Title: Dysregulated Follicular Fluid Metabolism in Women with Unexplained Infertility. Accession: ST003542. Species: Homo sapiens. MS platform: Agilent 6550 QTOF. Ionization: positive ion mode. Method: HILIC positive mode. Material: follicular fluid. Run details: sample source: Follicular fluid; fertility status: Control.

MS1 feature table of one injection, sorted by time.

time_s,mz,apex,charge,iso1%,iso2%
337,382.196,1.9e3,-,-,-
337,378.247,1.7e3,-,-,-
337,247.141,1.7e3,-,-,-
337,512.781,1.5e3,-,-,-
337,239.145,1.5e3,-,-,-
337,570.452,1.5e3,-,-,-
337,138.126,1.4e3,-,-,-
337,676.698,1.3e3,-,-,-
341,398.835,7.4e3,-,-,-
341,282.117,7.0e3,-,-,-
341,607.259,6.5e3,-,-,-
341,474.192,5.6e3,-,-,-
341,146.978,5.2e3,-,-,-
341,150.076,5.2e3,-,-,-
341,178.084,5.0e3,-,-,-
341,153.064,4.9e3,-,-,-
341,608.265,4.4e3,-,-,-
341,565.561,4.2e3,1,37,-
341,353.933,4.0e3,-,-,-
341,287.103,3.5e3,-,-,-
341,420.809,3.3e3,-,-,-
341,102.090,2.4e3,-,-,-
341,346.140,1.9e3,-,-,-
341,303.135,1.8e3,-,-,-
341,540.768,1.8e3,-,-,-
341,758.705,1.5e3,-,-,-
341,752.693,1.4e3,-,-,-
341,195.120,1.4e3,-,-,-
346,239.090,4.4e3,-,-,-
346,102.054,2.6e3,-,-,-
346,616.764,2.3e3,-,-,-
346,162.110,2.0e3,-,-,-
346,135.009,1.5e3,-,-,-
349,382.861,8.1e3,-,-,-
349,262.904,7.2e3,-,-,-
349,332.160,5.4e3,-,-,-
349,177.056,1.6e3,-,-,-
353,404.839,3.3e3,-,-,-
358,526.334,7.2e3,-,-,-
358,538.359,6.8e3,-,-,-
358,549.239,6.4e3,1,34,-
358,467.301,4.3e3,-,-,-
358,268.172,3.0e3,-,-,-
365,974.805,7.1e3,-,-,-
365,294.936,4.9e3,-,-,-
372,526.844,5.6e3,-,-,-
372,934.766,5.0e3,-,-,-
372,300.901,4.9e3,-,-,-
372,458.856,4.7e3,-,-,-
372,866.779,4.5e3,-,-,-
372,504.861,2.5e3,-,-,-
377,132.985,4.7e3,-,-,-
377,232.914,4.1e3,-,-,-
377,212.183,4.0e3,-,-,-
383,215.098,8.1e3,-,-,-
383,357.305,7.0e3,-,-,-
383,261.236,6.3e3,-,-,-
383,385.269,5.9e3,-,-,-
383,200.185,5.7e3,-,-,-
383,328.278,5.6e3,-,-,-
383,190.200,5.5e3,-,-,-
383,306.866,5.4e3,-,-,-
383,288.857,5.2e3,-,-,-
383,433.206,5.1e3,-,-,-
383,374.854,4.9e3,-,-,-
383,363.753,4.7e3,-,-,-
383,171.157,4.4e3,-,-,-
383,413.260,4.2e3,-,-,-
383,285.236,4.0e3,-,-,-
383,510.830,3.9e3,-,-,-
383,469.322,3.7e3,-,-,-
383,328.234,3.6e3,-,-,-
383,382.251,3.5e3,-,-,-
383,417.210,3.4e3,-,-,-
383,342.255,3.4e3,-,-,-
383,225.130,3.2e3,-,-,-
383,390.163,3.0e3,-,-,-
383,445.206,3.0e3,-,-,-
383,300.284,2.9e3,-,-,-
386,426.824,6.2e3,-,-,-
386,157.143,5.9e3,-,-,-
386,546.782,3.8e3,-,-,-
386,559.511,2.6e3,-,-,-
391,186.111,7.2e3,-,-,-
391,644.756,6.7e3,-,-,-
391,982.650,5.1e3,-,-,-
391,884.672,4.7e3,-,-,-
391,332.160,4.6e3,-,-,-
391,291.134,3.7e3,-,-,-
391,138.090,3.0e3,-,-,-
391,346.175,3.0e3,-,-,-
393,270.189,7.7e3,-,-,-
393,100.075,7.1e3,-,-,-
393,764.715,6.8e3,-,-,-
393,362.171,5.8e3,-,-,-
393,419.228,5.8e3,-,-,-
393,382.198,5.6e3,-,-,-
393,344.170,5.4e3,-,-,-
393,404.143,5.0e3,-,-,-
393,403.197,4.3e3,-,-,-
393,245.073,4.1e3,-,-,-
393,360.155,3.7e3,-,-,-
393,720.753,2.4e3,-,-,-
393,126.126,2.1e3,-,-,-
397,551.316,8.4e3,-,-,-
397,228.180,8.2e3,-,-,-
397,242.195,8.2e3,-,-,-
397,562.331,8.0e3,-,-,-
397,549.302,7.9e3,-,-,-
397,324.156,7.8e3,-,-,-
397,533.270,7.7e3,-,-,-
397,240.179,7.7e3,-,-,-
397,388.145,7.4e3,-,-,-
397,142.132,7.4e3,-,-,-
397,114.101,7.3e3,-,-,-
397,263.158,7.2e3,-,-,-
397,217.167,7.1e3,-,-,-
397,490.266,7.0e3,-,-,-
397,465.281,7.0e3,-,-,-
397,256.174,6.8e3,-,-,-
397,606.323,6.5e3,-,-,-
397,395.192,6.4e3,-,-,-
397,563.281,6.4e3,-,-,-
397,391.231,6.4e3,-,-,-
397,367.201,6.2e3,-,-,-
397,533.305,6.2e3,-,-,-
397,256.119,6.1e3,-,-,-
397,213.169,6.0e3,-,-,-
397,506.267,5.8e3,-,-,-
397,492.281,5.7e3,-,-,-
397,313.231,5.7e3,-,-,-
397,459.184,5.7e3,-,-,-
397,592.308,5.4e3,-,-,-
397,380.253,5.4e3,-,-,-
397,299.216,5.3e3,-,-,-
397,490.228,5.2e3,-,-,-
397,618.323,5.0e3,-,-,-
397,504.245,4.9e3,-,-,-
397,549.266,4.8e3,-,-,-
397,561.303,4.8e3,-,-,-
397,157.095,4.7e3,-,-,-
397,254.195,4.7e3,-,-,-
397,446.239,4.5e3,-,-,-
397,620.339,4.3e3,-,-,-
397,261.125,4.3e3,-,-,-
397,431.190,4.2e3,-,-,-
397,202.189,4.2e3,-,-,-
397,661.364,4.2e3,-,-,-
397,259.173,4.1e3,-,-,-
397,542.216,3.7e3,-,-,-
397,327.208,3.7e3,-,-,-
397,502.226,3.7e3,-,-,-
397,604.341,3.5e3,-,-,-
397,127.085,3.5e3,-,-,-
397,786.697,3.5e3,-,-,-
397,420.226,3.4e3,-,-,-
397,336.228,3.4e3,-,-,-
397,308.132,3.4e3,-,-,-
397,460.256,3.4e3,-,-,-
397,402.163,3.3e3,-,-,-
397,517.273,3.2e3,-,-,-
397,400.208,3.2e3,-,-,-
397,318.144,3.2e3,-,-,-
397,485.199,3.1e3,-,-,-
397,448.219,2.8e3,-,-,-
397,256.211,2.8e3,-,-,-
397,313.141,2.5e3,-,-,-
397,144.064,2.4e3,-,-,-
400,624.334,8.4e3,-,-,-
400,162.074,8.3e3,-,-,-
400,262.069,8.2e3,-,-,-
400,667.375,8.1e3,-,-,-
400,400.141,7.9e3,-,-,-
400,665.359,7.8e3,-,-,-
400,238.108,7.6e3,-,-,-
400,481.277,7.6e3,-,-,-
400,450.266,7.4e3,-,-,-
400,376.148,7.3e3,-,-,-
400,438.238,7.2e3,-,-,-
400,592.341,7.0e3,-,-,-
400,423.106,6.7e3,-,-,-
400,307.163,6.7e3,-,-,-
400,567.317,6.6e3,-,-,-
400,639.377,6.5e3,-,-,-
400,590.327,6.5e3,-,-,-
400,636.336,6.5e3,-,-,-
400,226.110,6.2e3,-,-,-
400,862.692,6.1e3,-,-,-
400,649.365,6.1e3,1,54,-
400,552.307,5.8e3,-,-,-
400,579.320,5.6e3,-,-,-
400,471.178,5.4e3,-,-,-
400,722.415,5.3e3,-,-,-
400,474.232,5.2e3,-,-,-
400,708.402,4.8e3,-,-,-
400,479.295,4.8e3,-,-,-
400,172.106,4.5e3,-,-,-
400,635.349,4.4e3,-,-,-
400,514.222,4.3e3,-,-,-
400,357.166,4.2e3,-,-,-
